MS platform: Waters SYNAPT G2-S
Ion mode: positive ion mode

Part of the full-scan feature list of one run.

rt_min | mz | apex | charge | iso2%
3.74 | 246.7830 | 5.1e2 | - | -
3.74 | 693.1716 | 5.1e2 | - | -
3.74 | 212.1638 | 4.6e2 | - | -
3.74 | 523.4725 | 4.4e2 | - | -
3.74 | 600.4687 | 4.2e2 | - | -
3.74 | 847.6942 | 3.9e2 | - | -
3.74 | 719.5210 | 3.8e2 | - | -
3.74 | 461.1936 | 3.7e2 | - | -
3.74 | 353.2182 | 3.4e2 | - | -
3.74 | 761.5624 | 2.9e2 | - | -
3.80 | 751.2193 | 1.2e3 | 1 | -
3.80 | 371.1009 | 6.4e2 | - | -
3.80 | 441.2967 | 6.1e2 | - | -
3.80 | 696.6471 | 5.6e2 | - | -
3.80 | 774.5877 | 4.4e2 | - | -
3.80 | 285.2883 | 4.1e2 | - | -
3.80 | 244.7872 | 4.0e2 | - | -
3.80 | 204.1130 | 3.5e2 | - | -
3.80 | 262.7586 | 3.4e2 | - | -
3.88 | 335.1239 | 1.0e3 | - | -
3.88 | 581.3136 | 9.9e2 | - | -
3.88 | 782.1431 | 9.5e2 | - | -
3.88 | 457.2665 | 9.0e2 | - | -
3.88 | 723.5038 | 7.5e2 | - | -
3.88 | 775.6195 | 7.1e2 | - | -
3.88 | 185.1649 | 6.6e2 | - | -
3.88 | 689.1962 | 6.4e2 | - | -
3.88 | 320.7154 | 6.1e2 | - | -
3.88 | 519.1354 | 5.2e2 | - | -
3.88 | 837.6091 | 5.1e2 | - | -
3.88 | 326.9647 | 4.8e2 | - | -
3.88 | 380.2933 | 4.6e2 | - | -
3.88 | 298.3453 | 4.2e2 | - | -
3.88 | 400.9830 | 3.5e2 | - | -
3.88 | 468.3872 | 2.6e2 | - | -
3.94 | 817.6501 | 1.1e3 | - | -
3.94 | 184.1797 | 8.7e2 | - | -
3.94 | 837.5998 | 8.4e2 | - | -
3.94 | 230.1510 | 8.0e2 | - | -
3.94 | 226.1436 | 7.5e2 | - | -
3.94 | 241.2716 | 6.5e2 | - | -
3.94 | 685.4288 | 6.3e2 | - | -
3.94 | 547.3538 | 5.0e2 | - | -
3.94 | 561.3722 | 4.9e2 | - | -
3.94 | 173.0789 | 4.1e2 | - | -
3.94 | 354.2835 | 3.7e2 | - | -
3.94 | 733.5276 | 3.1e2 | - | -
3.94 | 849.7665 | 3.1e2 | - | -
4.00 | 327.3808 | 1.0e3 | - | -
4.00 | 844.6878 | 9.6e2 | - | -
4.00 | 668.6172 | 8.4e2 | - | -
4.00 | 640.5840 | 6.2e2 | - | -
4.00 | 693.4599 | 6.0e2 | - | -
4.00 | 281.0981 | 5.9e2 | - | -
4.00 | 824.7680 | 5.9e2 | - | -
4.00 | 225.1966 | 5.4e2 | - | -
4.00 | 240.9858 | 5.3e2 | - | -
4.00 | 278.9528 | 4.8e2 | - | -
4.00 | 297.2164 | 4.7e2 | - | -
4.00 | 473.3197 | 4.6e2 | - | -
4.00 | 322.7125 | 4.3e2 | - | -
4.00 | 773.5873 | 4.3e2 | - | -
4.00 | 665.4172 | 4.2e2 | - | -
4.00 | 832.6355 | 4.0e2 | - | -
4.00 | 414.2673 | 3.2e2 | - | -
4.08 | 710.2028 | 7.7e2 | - | -
4.08 | 259.2819 | 7.2e2 | - | -
4.08 | 732.1343 | 6.5e2 | - | -
4.08 | 505.1022 | 5.7e2 | - | -
4.08 | 347.3131 | 5.0e2 | - | -
4.08 | 331.1510 | 4.5e2 | - | -
4.08 | 517.3459 | 3.9e2 | - | -
4.14 | 199.1802 | 1.1e3 | - | -
4.14 | 551.4995 | 8.8e2 | - | -
4.14 | 813.6106 | 7.5e2 | - | -
4.14 | 509.3575 | 6.7e2 | - | -
4.14 | 247.1810 | 5.7e2 | - | -
4.14 | 459.3061 | 4.8e2 | - | -
4.14 | 776.5763 | 4.4e2 | - | -
4.14 | 773.5708 | 3.9e2 | - | -
4.14 | 308.2312 | 3.9e2 | - | -
4.14 | 435.2484 | 3.5e2 | - | -
4.22 | 237.2316 | 7.2e2 | - | -
4.22 | 489.3117 | 6.7e2 | - | -
4.22 | 731.1220 | 6.4e2 | - | -
4.22 | 731.1419 | 5.6e2 | - | -
4.22 | 693.1799 | 5.6e2 | - | -
4.22 | 323.1960 | 5.4e2 | - | -
4.22 | 283.0501 | 4.3e2 | - | -
4.22 | 838.2299 | 4.0e2 | - | -
4.22 | 365.1330 | 3.6e2 | - | -
4.27 | 459.4737 | 1.3e3 | - | -
4.27 | 831.6632 | 8.6e2 | - | -
4.27 | 366.1593 | 8.2e2 | - | -
4.27 | 783.1470 | 6.4e2 | - | -
4.27 | 581.3176 | 5.8e2 | - | -
4.27 | 246.1254 | 5.3e2 | - | -
4.27 | 454.2098 | 5.0e2 | - | -
4.27 | 363.3083 | 4.8e2 | - | -
4.27 | 709.1262 | 4.1e2 | - | -
4.27 | 393.2950 | 3.9e2 | - | -
4.27 | 270.3151 | 3.5e2 | - | -
4.27 | 790.5858 | 3.4e2 | - | -
4.27 | 340.3946 | 3.1e2 | - | -
4.27 | 753.4644 | 2.7e2 | - | -
4.36 | 158.1531 | 9.7e2 | - | -
4.36 | 621.3919 | 7.9e2 | - | -
4.36 | 381.1084 | 6.9e2 | - | -
4.36 | 367.1541 | 6.6e2 | - | -
4.36 | 277.1877 | 6.3e2 | - | -
4.36 | 523.2996 | 5.8e2 | - | -
4.36 | 614.1742 | 5.6e2 | - | -
4.36 | 723.5161 | 5.1e2 | - | -
4.36 | 685.4326 | 5.1e2 | - | -
4.36 | 431.3902 | 4.8e2 | - | -
4.36 | 746.5493 | 4.6e2 | - | -
4.36 | 552.6317 | 4.5e2 | - | -
4.36 | 247.0931 | 4.2e2 | - | -
4.36 | 605.3960 | 4.1e2 | - | -
4.36 | 116.8910 | 3.7e2 | - | -
4.36 | 120.1018 | 3.0e2 | - | -
4.41 | 283.1733 | 5.9e2 | - | -
4.41 | 206.1170 | 5.9e2 | - | -
4.41 | 393.2084 | 5.8e2 | - | -
4.41 | 417.0336 | 4.9e2 | - | -
4.41 | 761.5740 | 3.9e2 | - | -
4.41 | 237.0788 | 3.7e2 | - | -
4.47 | 629.3107 | 9.2e2 | - | -
4.47 | 287.1251 | 4.2e2 | - | -
4.47 | 796.7301 | 4.0e2 | - | -
4.47 | 556.4387 | 3.6e2 | - | -
4.47 | 144.9821 | 3.4e2 | - | -
4.55 | 541.2582 | 1.2e3 | - | -
4.55 | 487.5037 | 8.0e2 | - | -
4.55 | 297.2156 | 7.0e2 | - | -
4.55 | 476.3039 | 6.9e2 | - | -
4.55 | 376.3558 | 5.9e2 | - | -
4.55 | 603.5344 | 5.4e2 | - | -
4.55 | 665.4593 | 5.4e2 | - | -
4.55 | 731.5285 | 5.4e2 | - | -
4.55 | 227.1999 | 4.5e2 | - | -
4.55 | 407.3362 | 4.3e2 | - | -
4.55 | 591.3808 | 4.2e2 | - | -
4.55 | 652.4061 | 3.8e2 | - | -
4.55 | 149.0598 | 3.4e2 | - | -
4.61 | 465.3495 | 7.2e2 | - | -
4.61 | 811.5801 | 6.4e2 | - | -
4.61 | 345.1683 | 5.5e2 | - | -
4.61 | 537.4853 | 5.3e2 | - | -
4.61 | 371.0634 | 5.0e2 | - | -
4.61 | 643.2388 | 4.2e2 | - | -
4.69 | 170.1648 | 1.3e3 | - | -
4.69 | 305.1565 | 1.2e3 | - | -
4.69 | 533.3366 | 6.6e2 | - | -
4.69 | 614.1835 | 5.8e2 | - | -
4.69 | 142.0349 | 5.4e2 | - | -
4.69 | 703.4066 | 4.6e2 | - | -
4.69 | 427.3884 | 4.5e2 | - | -
4.69 | 746.5589 | 4.1e2 | - | -
4.69 | 389.3954 | 3.0e2 | - | -
4.75 | 369.3826 | 1.1e3 | - | -
4.75 | 323.1974 | 5.7e2 | - | -
4.75 | 717.3621 | 5.6e2 | - | -
4.75 | 705.5003 | 5.4e2 | - | -
4.75 | 322.1332 | 5.3e2 | - | -
4.75 | 761.3906 | 5.2e2 | - | -
4.75 | 323.1300 | 5.0e2 | - | -
4.75 | 710.1921 | 4.1e2 | - | -
4.83 | 815.6589 | 9.4e2 | 1 | -
4.83 | 366.1590 | 6.6e2 | - | -
4.83 | 585.2764 | 5.2e2 | - | -
4.83 | 158.1538 | 5.0e2 | - | -
4.83 | 748.5561 | 4.4e2 | - | -
4.83 | 225.1586 | 3.2e2 | - | -
4.83 | 825.5595 | 3.2e2 | - | -
4.83 | 218.1070 | 2.8e2 | - | -
4.89 | 813.6273 | 8.6e2 | - | -
4.89 | 347.1737 | 7.1e2 | - | -
4.89 | 607.3806 | 6.1e2 | - | -
4.89 | 827.6365 | 5.9e2 | - | -
4.89 | 734.5351 | 5.5e2 | - | -
4.89 | 320.2936 | 5.3e2 | - | -
4.89 | 830.6737 | 5.2e2 | - | -
4.89 | 283.0459 | 5.1e2 | - | -
4.89 | 428.3714 | 4.9e2 | - | -
4.89 | 277.1915 | 4.3e2 | - | -
4.95 | 789.6278 | 1.2e3 | - | -
4.95 | 522.5949 | 1.0e3 | - | -
4.95 | 495.2646 | 6.5e2 | - | -
4.95 | 839.6167 | 5.6e2 | - | -
4.95 | 527.2440 | 5.4e2 | - | -
4.95 | 846.6799 | 5.1e2 | - | -
4.95 | 760.5756 | 4.4e2 | - | -
4.95 | 812.6046 | 3.9e2 | - | -
4.95 | 516.5385 | 3.9e2 | - | -
4.95 | 343.0146 | 3.3e2 | - | -
4.95 | 298.3472 | 3.1e2 | - | -
5.03 | 832.6796 | 1.0e3 | - | -
5.03 | 702.4108 | 9.6e2 | - | -
5.03 | 839.6343 | 7.0e2 | - | -
